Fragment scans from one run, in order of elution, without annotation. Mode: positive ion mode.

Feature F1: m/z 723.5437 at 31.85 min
[102.092, 30]; [105.034, 25]; [113.060, 76]; [115.076, 70]; [117.091, 100]; [133.086, 69]; [149.023, 38]; [175.133, 40]; [307.263, 24]; [340.321, 64]

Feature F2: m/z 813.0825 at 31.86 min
[113.060, 38]; [115.076, 79]; [117.091, 100]; [157.122, 37]; [175.133, 67]; [447.292, 31]; [505.334, 31]; [563.377, 33]; [621.418, 35]; [737.500, 34]

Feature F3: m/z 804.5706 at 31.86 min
[113.060, 23]; [115.076, 83]; [117.091, 100]; [133.086, 19]; [157.122, 29]; [175.133, 46]; [227.200, 31]; [233.175, 17]; [255.232, 31]; [256.235, 16]

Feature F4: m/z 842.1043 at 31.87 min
[117.091, 100]; [133.086, 76]; [149.023, 31]; [157.122, 42]; [175.133, 76]; [505.335, 30]; [563.377, 30]; [621.418, 30]; [679.460, 33]; [737.501, 30]

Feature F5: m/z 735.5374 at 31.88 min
[105.034, 23]; [113.060, 64]; [115.076, 86]; [117.091, 100]; [133.086, 48]; [149.023, 39]; [157.122, 21]; [175.133, 31]; [307.263, 18]; [429.261, 22]

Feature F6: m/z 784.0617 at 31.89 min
[113.060, 65]; [115.076, 49]; [117.091, 64]; [133.086, 45]; [448.362, 42]; [588.520, 41]; [632.546, 41]; [720.598, 38]; [764.624, 100]; [765.628, 62]

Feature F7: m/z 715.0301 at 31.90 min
[115.076, 8]; [117.091, 11]; [149.023, 100]; [150.027, 9]; [167.034, 10]; [171.138, 19]; [177.055, 12]; [199.169, 21]; [227.200, 21]; [255.232, 35]

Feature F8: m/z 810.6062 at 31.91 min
[113.060, 21]; [115.076, 76]; [117.091, 100]; [118.095, 7]; [133.086, 14]; [149.023, 10]; [157.122, 34]; [175.133, 67]; [176.136, 6]; [233.175, 22]

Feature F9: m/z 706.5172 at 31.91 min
[99.081, 35]; [105.034, 26]; [113.060, 66]; [115.076, 82]; [117.091, 100]; [133.086, 70]; [149.023, 70]; [157.122, 22]; [175.133, 26]; [299.061, 38]

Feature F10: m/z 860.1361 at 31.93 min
[133.086, 58]; [149.023, 20]; [157.122, 12]; [173.060, 22]; [175.076, 12]; [175.133, 18]; [255.232, 100]; [299.061, 23]; [307.263, 21]; [355.071, 12]

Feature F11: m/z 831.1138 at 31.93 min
[115.076, 77]; [117.091, 100]; [118.095, 6]; [133.086, 19]; [149.023, 11]; [157.122, 35]; [175.133, 59]; [233.174, 19]; [255.231, 35]; [307.262, 6]

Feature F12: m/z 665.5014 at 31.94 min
[104.071, 7]; [113.060, 16]; [115.076, 13]; [117.091, 18]; [133.086, 16]; [149.023, 11]; [171.138, 100]; [175.133, 7]; [359.028, 13]; [495.266, 9]

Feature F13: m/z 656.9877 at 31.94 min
[103.076, 16]; [113.060, 22]; [115.076, 19]; [117.091, 27]; [133.086, 18]; [149.023, 45]; [175.133, 9]; [227.201, 52]; [255.232, 100]; [256.235, 19]

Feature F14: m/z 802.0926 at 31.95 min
[113.060, 17]; [115.076, 83]; [117.091, 100]; [133.086, 16]; [157.122, 36]; [171.138, 15]; [175.133, 59]; [199.169, 13]; [233.175, 20]; [255.231, 34]

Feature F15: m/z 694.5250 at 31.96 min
[111.044, 22]; [117.091, 18]; [129.055, 18]; [133.086, 15]; [149.023, 100]; [157.086, 61]; [167.034, 15]; [171.138, 35]; [199.169, 39]; [676.572, 15]

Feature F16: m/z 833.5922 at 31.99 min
[115.076, 81]; [117.091, 100]; [119.086, 31]; [133.086, 43]; [157.123, 31]; [175.133, 54]; [227.201, 15]; [233.174, 17]; [255.231, 83]; [299.062, 23]

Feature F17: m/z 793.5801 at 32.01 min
[113.060, 36]; [115.076, 97]; [116.079, 7]; [117.091, 100]; [133.086, 21]; [157.122, 33]; [175.133, 46]; [233.174, 10]; [299.062, 11]; [307.261, 8]

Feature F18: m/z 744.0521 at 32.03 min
[103.076, 12]; [113.060, 43]; [115.076, 36]; [117.091, 52]; [133.086, 28]; [149.023, 21]; [175.133, 19]; [227.201, 24]; [255.232, 100]; [256.235, 16]

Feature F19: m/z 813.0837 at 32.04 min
[113.060, 41]; [115.076, 71]; [117.091, 100]; [133.086, 25]; [149.023, 43]; [157.122, 33]; [175.133, 58]; [233.175, 20]; [621.418, 22]; [679.460, 21]

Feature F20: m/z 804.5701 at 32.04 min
[113.060, 31]; [115.076, 81]; [117.091, 100]; [133.086, 23]; [157.122, 31]; [175.133, 45]; [227.201, 55]; [228.204, 7]; [233.175, 7]; [447.291, 9]

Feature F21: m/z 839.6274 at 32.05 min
[117.091, 100]; [118.095, 8]; [133.086, 11]; [157.122, 39]; [159.138, 8]; [175.133, 64]; [176.136, 8]; [233.174, 20]; [299.062, 6]; [367.268, 6]

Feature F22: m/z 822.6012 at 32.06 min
[115.076, 97]; [117.091, 100]; [118.095, 5]; [133.086, 18]; [149.023, 5]; [157.122, 34]; [175.133, 50]; [233.174, 11]; [307.262, 6]; [340.320, 14]

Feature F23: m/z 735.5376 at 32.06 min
[105.034, 26]; [113.060, 60]; [115.076, 88]; [117.091, 100]; [133.086, 56]; [149.023, 47]; [157.122, 24]; [175.133, 29]; [255.232, 22]; [256.235, 22]

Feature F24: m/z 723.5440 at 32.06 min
[105.034, 31]; [113.060, 80]; [115.076, 70]; [117.091, 100]; [133.086, 82]; [149.023, 42]; [157.122, 27]; [175.133, 46]; [307.263, 27]; [340.321, 46]

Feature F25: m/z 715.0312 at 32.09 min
[113.060, 5]; [115.076, 7]; [117.091, 11]; [133.086, 9]; [149.023, 27]; [171.138, 13]; [199.169, 13]; [227.200, 21]; [255.232, 100]; [256.235, 23]

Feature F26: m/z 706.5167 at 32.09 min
[99.081, 36]; [105.034, 22]; [113.060, 63]; [115.076, 86]; [117.091, 100]; [133.086, 60]; [149.023, 33]; [157.122, 24]; [175.133, 27]; [299.061, 21]

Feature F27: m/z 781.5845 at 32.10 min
[113.060, 38]; [115.076, 45]; [117.091, 64]; [175.133, 35]; [588.519, 43]; [632.546, 37]; [720.598, 53]; [764.624, 100]; [765.628, 41]; [779.513, 39]

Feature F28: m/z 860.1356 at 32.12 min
[133.086, 89]; [149.023, 30]; [157.122, 24]; [173.060, 38]; [175.133, 44]; [177.113, 18]; [227.200, 18]; [255.232, 100]; [299.062, 30]; [307.263, 24]

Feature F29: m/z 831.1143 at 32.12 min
[115.076, 82]; [117.091, 100]; [118.095, 8]; [133.086, 12]; [149.023, 7]; [157.122, 36]; [159.138, 10]; [175.133, 58]; [233.175, 17]; [255.231, 21]

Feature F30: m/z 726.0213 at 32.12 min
[105.034, 33]; [113.060, 91]; [115.076, 49]; [117.091, 67]; [133.086, 86]; [149.023, 30]; [175.133, 27]; [255.232, 100]; [299.062, 25]; [307.263, 26]

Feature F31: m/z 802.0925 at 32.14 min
[113.060, 28]; [115.076, 93]; [117.091, 100]; [133.086, 23]; [149.023, 39]; [157.122, 35]; [171.138, 21]; [175.133, 60]; [199.169, 19]; [255.232, 25]

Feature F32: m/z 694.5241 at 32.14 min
[111.044, 22]; [113.060, 21]; [115.076, 19]; [117.091, 28]; [133.086, 24]; [149.023, 100]; [157.086, 57]; [171.138, 33]; [199.169, 35]; [676.572, 21]

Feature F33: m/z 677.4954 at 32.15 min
[99.081, 38]; [105.034, 26]; [113.060, 89]; [115.076, 79]; [117.091, 100]; [133.086, 87]; [149.023, 29]; [175.133, 28]; [307.263, 32]; [373.183, 29]

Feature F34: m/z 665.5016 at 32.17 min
[113.060, 78]; [115.076, 57]; [117.091, 87]; [133.086, 100]; [149.023, 48]; [171.138, 71]; [175.133, 37]; [299.061, 37]; [359.028, 81]; [495.266, 66]

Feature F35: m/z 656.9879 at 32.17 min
[103.076, 13]; [113.060, 21]; [115.076, 17]; [117.091, 26]; [133.086, 16]; [149.023, 11]; [175.133, 8]; [227.200, 47]; [255.232, 100]; [256.235, 18]

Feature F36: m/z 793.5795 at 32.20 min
[113.060, 33]; [115.076, 94]; [117.091, 100]; [133.086, 22]; [157.122, 29]; [173.060, 9]; [175.133, 44]; [233.175, 12]; [299.061, 14]; [307.263, 12]

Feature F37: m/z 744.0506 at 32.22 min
[103.076, 12]; [113.060, 54]; [115.076, 34]; [117.091, 44]; [133.086, 23]; [149.023, 27]; [175.133, 17]; [227.200, 21]; [255.232, 100]; [256.235, 18]

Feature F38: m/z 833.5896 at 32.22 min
[115.076, 93]; [117.091, 100]; [133.086, 22]; [157.122, 31]; [175.133, 56]; [233.174, 19]; [255.232, 50]; [389.249, 10]; [505.333, 10]; [621.418, 11]

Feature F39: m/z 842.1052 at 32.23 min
[117.091, 100]; [157.122, 33]; [175.133, 64]; [233.174, 23]; [447.293, 21]; [505.333, 28]; [621.422, 32]; [679.460, 24]; [737.501, 25]; [795.543, 23]

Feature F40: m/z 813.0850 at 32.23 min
[113.060, 100]; [115.076, 79]; [117.091, 94]; [133.086, 67]; [149.023, 82]; [175.133, 64]; [255.232, 43]; [447.293, 37]; [505.334, 38]; [679.459, 37]

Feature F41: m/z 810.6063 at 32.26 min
[113.060, 38]; [115.076, 77]; [117.091, 100]; [133.086, 27]; [149.023, 16]; [157.122, 33]; [175.133, 67]; [233.175, 24]; [299.061, 15]; [307.263, 13]

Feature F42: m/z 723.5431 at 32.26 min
[105.034, 23]; [113.060, 68]; [115.076, 66]; [117.091, 100]; [133.086, 71]; [149.023, 47]; [157.122, 25]; [175.133, 44]; [307.263, 24]; [340.321, 28]

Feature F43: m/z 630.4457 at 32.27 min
[89.060, 25]; [103.076, 12]; [113.060, 15]; [115.076, 8]; [117.091, 12]; [133.086, 15]; [149.023, 14]; [227.200, 100]; [228.204, 20]; [299.061, 6]

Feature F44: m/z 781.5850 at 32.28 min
[113.060, 53]; [115.076, 40]; [117.091, 52]; [133.086, 40]; [588.520, 52]; [632.546, 47]; [676.571, 42]; [720.597, 51]; [764.624, 100]; [765.627, 45]

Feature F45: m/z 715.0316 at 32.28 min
[113.060, 8]; [115.076, 12]; [117.091, 18]; [133.086, 14]; [149.023, 27]; [171.138, 17]; [199.169, 18]; [227.200, 40]; [255.232, 100]; [256.235, 22]

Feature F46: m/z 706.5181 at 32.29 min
[99.081, 33]; [105.034, 28]; [113.060, 71]; [115.076, 88]; [117.091, 100]; [133.086, 70]; [149.023, 50]; [175.133, 32]; [299.061, 36]; [307.263, 27]

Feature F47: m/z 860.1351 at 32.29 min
[133.086, 78]; [149.023, 22]; [157.122, 62]; [173.060, 30]; [175.133, 100]; [177.112, 14]; [233.175, 36]; [255.232, 47]; [299.062, 34]; [307.263, 24]

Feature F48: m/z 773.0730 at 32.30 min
[113.060, 21]; [115.076, 33]; [117.091, 41]; [133.086, 20]; [157.122, 11]; [175.133, 19]; [233.174, 7]; [255.232, 100]; [256.235, 8]; [307.263, 6]

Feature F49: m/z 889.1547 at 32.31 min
[133.086, 100]; [171.138, 49]; [173.060, 50]; [175.133, 31]; [177.112, 21]; [199.169, 47]; [227.200, 32]; [299.062, 50]; [307.263, 29]; [382.233, 22]

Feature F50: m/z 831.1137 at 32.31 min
[115.076, 86]; [117.091, 100]; [118.095, 8]; [133.086, 9]; [157.122, 34]; [159.138, 6]; [175.133, 59]; [176.136, 5]; [233.175, 21]; [255.232, 54]

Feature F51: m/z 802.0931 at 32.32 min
[113.060, 38]; [115.076, 78]; [117.091, 100]; [133.086, 24]; [149.023, 26]; [157.122, 34]; [171.138, 24]; [175.133, 53]; [199.169, 30]; [227.200, 22]

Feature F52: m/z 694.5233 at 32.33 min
[113.060, 39]; [115.076, 30]; [117.091, 47]; [133.086, 43]; [149.023, 100]; [157.086, 49]; [171.138, 43]; [199.169, 45]; [676.571, 33]; [692.463, 94]

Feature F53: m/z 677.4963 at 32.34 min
[95.086, 29]; [99.081, 36]; [113.060, 93]; [115.076, 82]; [117.091, 100]; [133.086, 92]; [149.023, 38]; [175.133, 33]; [307.263, 30]; [373.183, 30]

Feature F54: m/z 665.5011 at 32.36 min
[113.060, 78]; [115.076, 62]; [117.091, 85]; [133.086, 100]; [171.138, 47]; [175.133, 35]; [299.061, 38]; [307.263, 35]; [359.028, 70]; [495.266, 52]

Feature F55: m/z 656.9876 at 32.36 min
[103.076, 13]; [113.060, 20]; [115.076, 16]; [117.091, 21]; [133.086, 17]; [149.023, 8]; [227.200, 39]; [255.232, 100]; [256.235, 19]; [269.247, 7]

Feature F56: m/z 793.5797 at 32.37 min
[113.060, 52]; [115.076, 98]; [117.091, 100]; [133.086, 38]; [149.024, 15]; [157.122, 29]; [175.133, 48]; [233.174, 12]; [299.062, 16]; [307.263, 14]

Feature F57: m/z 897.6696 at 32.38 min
[133.086, 100]; [167.071, 22]; [173.060, 57]; [175.076, 36]; [175.133, 30]; [177.112, 22]; [299.062, 77]; [300.062, 20]; [307.263, 23]; [382.234, 35]

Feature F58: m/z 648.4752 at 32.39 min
[95.086, 30]; [99.081, 44]; [113.060, 66]; [115.076, 83]; [117.091, 100]; [133.086, 79]; [149.023, 40]; [299.062, 30]; [307.263, 60]; [632.546, 38]

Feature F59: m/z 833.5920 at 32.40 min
[115.076, 70]; [117.091, 77]; [133.086, 13]; [157.122, 26]; [175.133, 48]; [176.136, 5]; [233.174, 13]; [255.232, 100]; [256.236, 21]; [299.061, 6]

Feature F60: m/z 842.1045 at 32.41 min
[117.091, 100]; [133.086, 31]; [157.122, 32]; [175.133, 59]; [233.174, 25]; [447.293, 22]; [505.335, 21]; [563.376, 24]; [621.419, 35]; [679.464, 23]

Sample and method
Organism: Theonella swinhoei
MS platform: Q Exactive
Sample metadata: strain: yellow chemotype
Title: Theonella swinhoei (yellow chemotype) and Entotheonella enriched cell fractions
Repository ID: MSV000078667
